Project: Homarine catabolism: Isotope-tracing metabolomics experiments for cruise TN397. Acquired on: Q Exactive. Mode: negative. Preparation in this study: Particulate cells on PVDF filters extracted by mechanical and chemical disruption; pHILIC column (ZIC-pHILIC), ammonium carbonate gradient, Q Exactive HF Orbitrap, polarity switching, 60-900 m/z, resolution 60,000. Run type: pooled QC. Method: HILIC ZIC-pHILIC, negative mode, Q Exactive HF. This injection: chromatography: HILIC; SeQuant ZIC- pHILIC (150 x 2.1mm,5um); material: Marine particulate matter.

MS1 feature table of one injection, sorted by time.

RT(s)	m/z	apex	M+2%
151	100.0029	4.6e4	-
151	115.0026	4.6e4	-
151	93.0198	4.6e4	-
152	61.0013	3.5e5	-
152	157.0113	5.4e4	-
152	196.9104	4.5e4	-
153	79.9562	6.7e4	-
154	134.0543	4.1e4	-
155	121.0590	7.4e4	-
155	337.9063	5.4e4	-
155	191.0571	5.2e4	-
155	201.0889	5.0e4	-
155	90.9702	5.0e4	-
155	473.2823	4.0e4	-
156	116.9334	8.0e4	-
157	114.9352	2.2e5	-
157	176.0823	5.8e4	-
157	203.0932	5.8e4	-
157	193.0727	5.6e4	-
157	215.0094	4.3e4	-
157	96.0443	4.3e4	-
159	100.9845	8.3e4	-
160	131.0434	5.5e4	-
160	122.0349	3.5e5	-
160	134.0714	2.0e5	-
160	73.0157	1.0e5	-
160	61.0359	9.7e4	-
160	80.0242	9.3e4	-
160	155.0354	7.9e4	-
160	213.0890	7.7e4	-
160	93.0276	7.6e4	-
160	101.0345	5.9e4	-
160	116.0343	5.8e4	-
160	149.0542	5.1e4	-
160	179.0567	4.9e4	-
160	189.0889	4.8e4	-
160	175.0981	4.0e4	-
160	92.0130	3.9e4	-
161	135.0667	2.0e5	-
161	112.0505	7.7e4	-
